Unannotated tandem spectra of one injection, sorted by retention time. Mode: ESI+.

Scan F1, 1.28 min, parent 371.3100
355.1264,999|259.1756,763|128.9928,236|147.0279,233|241.1351,209|329.0929,84|283.1002,75|353.1683,52|354.2847,34|194.9091,30|356.0863,27|330.0315,24|335.2076,19|327.1626,17

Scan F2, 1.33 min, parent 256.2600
256.2623,999|187.0365,558|223.0477,88|169.0262,76|195.0415,61|154.0025,53|98.9750,46|213.0523,36|197.0578,27|225.0628,27|229.9218,24|197.0323,22|198.0645,22|209.0321,17

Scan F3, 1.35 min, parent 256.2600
238.2791,999|239.2178,629|210.2216,346|196.0564,325|211.0174,210|228.2461,185|215.0316,145|227.1070,137|209.1338,133|215.9197,124|224.1889,115|144.1420,111|197.1737,107|179.8640,103

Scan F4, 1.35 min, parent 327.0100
98.9838,999|174.9913,359|250.9986,44|240.9895,28|291.0535,14|183.0913,13|156.2045,13|264.2435,13|111.8720,12|306.8958,11

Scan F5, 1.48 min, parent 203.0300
161.9320,999|143.0289,175|185.0589,102|114.9642,50|114.0616,43|158.9668,34|129.0941,33|133.0020,23|116.0494,23|161.0198,10

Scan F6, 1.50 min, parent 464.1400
447.1169,999|419.2166,722|446.4419,295|401.2711,142|445.2570,68|405.4096,57|420.1753,53|418.1002,44|343.0916,40|391.2871,31|352.3575,30|404.3380,30|375.9753,30|403.0315,29

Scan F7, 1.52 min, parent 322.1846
277.0710,999|304.1346,213|305.1227,147|279.0302,86|286.3159,49|259.2115,46|235.0825,42|185.1790,41|262.0705,40|280.9640,40|203.1731,32|278.1154,31|280.2496,31|234.0443,27

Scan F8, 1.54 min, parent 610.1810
355.0682,999|285.0084,280|221.0832,261|299.0603,189|149.0441,156|281.0499,149|239.0937,143|400.9827,106|415.0352,86|418.9937,71|425.3240,70|344.9749,42|266.9974,31|167.0550,28

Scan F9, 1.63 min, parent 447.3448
431.0706,999|289.0618,859|141.1229,575|307.0760,425|429.1183,147|99.0953,102|430.0543,101|402.2145,71|293.1849,69|343.1244,59|384.3658,57|148.9909,56|387.1596,55|383.6973,49

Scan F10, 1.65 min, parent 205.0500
163.9952,999|149.0738,277|187.1964,245|144.9385,162|188.1451,116|143.0092,77|177.0589,67|85.0798,46|109.1488,45|128.9915,43|170.1513,41|122.0490,26|194.9157,24|182.0067,21

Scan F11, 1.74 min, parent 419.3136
275.0807,999|127.0417,444|293.1234,383|401.1905,243|85.0365,183|148.9876,163|402.0674,132|376.9140,93|374.2037,77|356.2934,62|289.0448,48|378.8927,43|383.2002,39|167.0277,39

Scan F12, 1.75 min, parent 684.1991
359.0271,999|341.0164,627|355.0682,606|221.0833,351|429.0875,322|149.0440,298|225.0422,289|285.0089,219|239.0939,168|299.0601,156|400.9829,148|281.0501,115|167.0546,62|223.0630,55

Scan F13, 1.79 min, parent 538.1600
149.0441,999|301.0570,924|299.0604,868|283.0468,742|281.0497,641|346.9723,414|300.0607,347|417.0333,317|151.0406,267|282.0502,253|361.0233,217|344.9752,185|167.0543,169|221.0826,158

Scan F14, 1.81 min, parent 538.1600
521.1357,999|505.1952,405|283.0747,121|281.0397,74|282.0792,51|519.9488,43|504.3828,31|522.1061,24|505.9606,20|493.1149,19

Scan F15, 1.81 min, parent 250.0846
250.0844,999|207.0241,190|179.1532,49|206.0291,37|190.0455,24|205.0080,23|173.0368,23|171.0209,17|208.0752,15|193.1693,15|162.0145,13|204.0142,12|232.0731,11|206.0939,9

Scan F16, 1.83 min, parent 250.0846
206.0096,999|207.0865,896|232.2930,645|176.1008,308|193.1663,226|191.2018,225|208.8592,172|207.8054,135|190.1317,108|205.0487,98|233.2762,90|150.9955,69|115.1391,68|164.0435,44

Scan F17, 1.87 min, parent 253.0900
235.2672,999|217.1186,237|195.1517,151|207.2499,141|209.1207,130|193.1420,111|225.2479,99|211.1447,71|175.1095,65|155.1339,61|127.1326,60|139.0982,46|197.1317,46|125.1295,44

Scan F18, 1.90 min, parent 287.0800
177.0030,999|269.2092,182|227.0995,156|270.2371,155|242.0753,151|245.0847,84|213.2293,44|215.1152,43|223.0317,40|258.2106,35|202.1432,34|177.8335,34|231.1045,33|205.0861,31

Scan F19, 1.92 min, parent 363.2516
247.1627,999|99.0957,326|149.0337,159|345.0515,156|265.2026,141|327.3146,76|346.1974,70|318.3337,49|319.0960,42|322.0713,34|317.0836,32|144.0284,31|335.1149,29|297.0017,28

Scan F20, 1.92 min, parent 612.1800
357.0656,999|355.0680,608|356.0691,362|221.0832,302|285.0078,256|149.0441,207|299.0594,203|287.0050,192|402.9799,154|281.0492,116|301.0584,116|417.0331,116|239.0955,112|223.0790,110

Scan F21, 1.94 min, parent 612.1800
357.0185,999|355.0219,557|356.0413,442|594.6185,87|579.1768,79|221.0590,59|373.0705,38|281.0735,35|551.6130,31|427.3489,29|491.1895,29|371.0641,27|267.0678,24|526.6659,23

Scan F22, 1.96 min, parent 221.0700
203.0487,999|179.0269,391|193.1496,295|161.0392,259|175.1224,153|178.1020,130|163.0263,119|202.1682,107|177.0851,105|203.8876,99|165.0246,93|146.9648,82|180.2044,75|176.1811,68

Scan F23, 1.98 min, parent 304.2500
287.1134,999|286.1837,603|259.1052,558|233.1005,534|241.1440,457|262.9487,267|260.0833,185|256.2326,128|185.2253,125|234.1746,113|175.1415,110|244.2333,109|275.1078,96|202.0932,76

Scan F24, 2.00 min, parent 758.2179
299.0602,999|149.0440,747|281.0494,719|359.0270,691|415.0359,541|355.0678,495|221.0830,432|341.0158,329|225.0410,279|239.0932,232|429.0865,158|344.9764,151|184.0717,148|167.0552,143

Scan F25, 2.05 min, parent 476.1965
459.2095,999|369.2244,464|458.4496,245|413.2761,179|221.1065,140|431.3539,104|443.2398,94|395.2860,67|346.2657,52|295.1569,50|414.1212,34|430.7091,31|385.3688,30|456.8301,27

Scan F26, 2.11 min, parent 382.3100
103.1060,999|175.1029,857|364.2223,526|337.1327,506|365.2338,332|309.1028,319|346.2123,239|338.2296,226|339.1328,220|319.2135,220|347.3336,170|322.1900,161|333.9885,120|360.2691,103

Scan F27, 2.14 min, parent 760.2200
505.1853,999|281.1328,703|431.1535,417|283.0868,355|503.0858,303|429.0590,280|575.5453,257|282.1092,244|504.1773,237|742.6036,204|343.2631,127|430.1082,125|341.1474,115|371.1840,110

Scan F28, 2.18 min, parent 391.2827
279.0993,999|148.9114,837|113.0455,297|261.0177,223|167.0135,214|373.2278,36|279.8557,27|374.1113,22|347.0453,15|328.2267,12|346.0742,11

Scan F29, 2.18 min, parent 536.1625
299.0603,999|281.0497,711|149.0441,540|415.0345,443|344.9746,202|359.0267,150|167.0545,139|221.0829,119|223.0621,97|341.0158,92|326.9634,52|239.0935,51|225.0418,40|147.0648,36

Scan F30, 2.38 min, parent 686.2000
431.1141,999|429.1527,357|430.1258,324|355.0579,196|357.1225,119|668.6838,100|341.0537,93|341.9701,57|343.0208,53|356.0890,38|221.1292,36|667.5479,31|297.2945,27|447.1519,27

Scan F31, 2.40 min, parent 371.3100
259.0987,999|355.0224,958|128.9221,269|241.0393,267|147.0551,242|329.0396,218|353.2104,105|268.2592,69|195.0143,52|326.0658,48|355.9846,43|283.0247,38|111.0393,37|327.0995,35

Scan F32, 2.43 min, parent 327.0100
98.9838,999|174.9912,332|250.9989,50|225.2795,17|192.9344,15|204.2303,14|175.8902,14|105.8783,14|178.0170,13|269.8672,13|105.0352,13|157.8893,13|173.9123,12

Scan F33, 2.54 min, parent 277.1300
233.0579,999|206.0292,386|205.0268,237|231.0421,233|234.9018,170|191.0465,146|198.0057,117|176.8614,102|234.0882,100|206.8717,91|244.9971,81|149.0224,77|199.0368,75|188.8605,74

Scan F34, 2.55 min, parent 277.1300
203.1174,999|233.1276,488|205.9868,394|259.2579,387|205.1666,307|217.1504,264|231.0778,151|191.2389,140|199.0009,98|260.0721,96|232.1433,76|245.0948,74|267.7769,69|221.2172,56

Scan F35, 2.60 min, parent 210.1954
165.1482,999|139.1307,739|150.1072,697|192.1563,620|153.1871,376|138.1213,288|167.1946,282|193.1560,216|168.0982,166|86.0289,149|165.9429,131|201.0168,102|146.1536,94|151.1780,80

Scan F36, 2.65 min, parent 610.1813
355.0683,999|285.0084,311|221.0833,240|299.0603,208|149.0441,163|281.0501,153|239.0938,145|400.9829,113|415.0353,90|425.3249,57|418.9944,53|344.9748,48|266.9980,35|167.0545,33

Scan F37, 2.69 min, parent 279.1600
205.0743,999|261.0872,851|215.0167,609|246.9949,475|201.0659,431|183.0255,269|197.0504,252|243.0418,239|149.0432,239|229.0412,106|167.1655,60|251.1913,52|235.0744,49|219.2394,48

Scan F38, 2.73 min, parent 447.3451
431.1577,999|430.2219,979|311.2382,854|402.1952,665|289.0930,548|141.0533,445|429.2502,417|391.2148,301|307.1715,260|415.2156,180|384.0749,145|211.0860,103|348.9505,100|403.1395,96

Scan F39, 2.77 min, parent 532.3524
375.1706,999|431.2330,778|487.2952,286|532.3525,51|319.1083,37

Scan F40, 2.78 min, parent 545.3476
500.3836,999|527.2781,497|528.2425,307|513.2396,211|503.2602,205|482.2931,197|373.2172,166|499.3050,148|489.3029,142|464.4017,132|420.3208,126|391.3154,122|485.4837,122|487.1489,120

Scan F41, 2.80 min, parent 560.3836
542.3561,999|515.3533,761|487.2915,611|497.4628,606|479.3816,493|528.2691,376|543.3046,362|504.2840,285|516.3250,176|496.8069,169|502.3064,157|510.3505,151|461.3584,143|417.2280,136

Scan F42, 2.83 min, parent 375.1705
319.1082,999|375.1707,522|263.0456,490

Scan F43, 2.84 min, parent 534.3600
377.1765,999|433.2391,917|376.1738,708|432.2361,458|489.3016,380|375.1690,242|534.3583,84|488.2970,53|319.1143,39|478.2223,35|329.0273,35|315.3100,34|332.9292,34|443.3719,32

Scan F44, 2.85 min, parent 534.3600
489.2803,999|488.3305,490|433.2374,192|432.2257,140|490.0707,51|487.3583,42|431.1752,25|517.2736,19|471.2986,11

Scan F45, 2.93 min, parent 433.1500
377.1152,999|321.0024,333|279.0933,290|335.1784,195|376.1990,133|415.2947,130|244.9467,127|215.0633,110|223.0809,66|416.2741,64|424.8706,45|271.1980,43|322.9019,32|378.1013,28

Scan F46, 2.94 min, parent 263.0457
245.1066,999|244.0502,125|246.1199,123|217.0878,121|205.1323,82|203.1252,73|147.1266,56|221.1583,54|109.1465,50|149.1920,49|199.0208,48|227.1863,47|123.0320,46|182.9252,45

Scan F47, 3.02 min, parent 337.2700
319.2398,999|263.2979,508|292.1163,431|245.1658,416|293.0363,275|291.0245,234|95.1119,234|135.1135,199|149.0717,164|121.0924,163|109.1399,159|123.0298,149|175.1063,145|301.2870,144

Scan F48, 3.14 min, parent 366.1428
321.0482,999|195.0405,768|152.0464,95|165.0306,82|106.0858,72|101.0592,45|215.0661,44|197.0558,37|95.0853,34|138.0307,34|330.2031,27|206.0582,26|348.2120,26|121.1011,25

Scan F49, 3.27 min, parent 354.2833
103.0573,999|175.0733,738|337.2509,344|336.4083,85|309.2011,24|228.0100,21|322.1236,14|305.1591,12

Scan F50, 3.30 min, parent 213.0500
112.9683,999|195.0691,837|181.1081,243|167.1069,239|183.0470,194|177.0972,166|101.0425,133|152.9978,115|116.9801,114|166.1720,86|185.0919,65|196.0348,51|165.0441,47|141.0269,41

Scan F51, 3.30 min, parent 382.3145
185.0971,999|279.1150,114|338.1881,106|103.0750,92|127.0319,70|186.1048,27|132.0294,26|126.0242,16|249.1054,14|95.0486,11|251.0827,11|109.1004,11

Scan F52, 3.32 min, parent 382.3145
338.1768,999|103.0259,211|175.0530,107|337.1570,100|364.3283,75|251.0520,58|257.0299,48|185.1187,30|339.0926,22|323.2031,19|365.2294,19|324.1358,14|322.2138,10|350.1664,10

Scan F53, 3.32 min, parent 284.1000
166.0829,999|252.1305,964|140.0675,587|167.0865,509|239.1475,496|217.0329,257|141.0705,197|154.0110,172|133.0852,171|153.0104,149|191.0232,82|134.0892,81|128.9527,77|158.1532,69

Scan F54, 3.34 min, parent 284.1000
239.1044,999|252.1306,121|248.9862,105|166.0035,86|266.2124,69|152.0145,63|240.1591,36|140.0434,33|267.1588,31|167.0969,29|217.0010,28|224.1046,19|256.2870,19|177.1090,18

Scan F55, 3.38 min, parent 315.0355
232.9868,999|282.9711,818|150.9619,178|269.9995,130|297.1714,117|270.9237,82|255.0763,76|227.0595,70|213.0738,65|298.2342,63|219.0339,62|284.1721,61|271.9113,60|248.9000,51

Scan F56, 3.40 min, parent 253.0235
170.9743,999|235.0433,492|186.9824,278|104.9188,104|197.0980,71|217.0747,65|192.8159,50|195.0385,40|151.0533,34|97.1251,33|235.9758,33|221.0546,32|225.1869,31|217.8033,30

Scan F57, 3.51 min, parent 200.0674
140.9183,999|158.9359,780|139.9070,308|157.9070,242|182.1814,63|183.0880,56|168.0755,18|172.1661,11

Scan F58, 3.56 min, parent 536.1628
299.0605,999|281.0499,758|149.0441,690|344.9747,343|415.0348,183|167.0546,171|359.0272,136|221.0834,122|341.0167,98|326.9643,93|223.0624,84|225.0418,81|239.0938,59|147.0650,32

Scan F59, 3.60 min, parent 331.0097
185.0805,999|252.9451,212|199.1426,175|289.9146,132|256.2382,129|254.9959,107|187.1405,103|313.1782,100|287.2540,97|274.2415,97|272.0378,94|270.9113,71|299.0487,61|314.1480,50

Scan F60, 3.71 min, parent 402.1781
385.2371,999|384.4313,239|357.3025,183|383.4252,97|339.2317,77|366.4521,48|358.2065,47|370.3292,40|367.2656,34|307.1932,30|325.0829,30|303.9963,25|341.7951,25|336.9841,25

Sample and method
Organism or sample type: Mus musculus
Instrument: LTQ Orbitrap Velos
Run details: method: lipidomics LC-MS/MS positive mode, LTQ Orbitrap Velos; material: lung; time: 4 days
Title: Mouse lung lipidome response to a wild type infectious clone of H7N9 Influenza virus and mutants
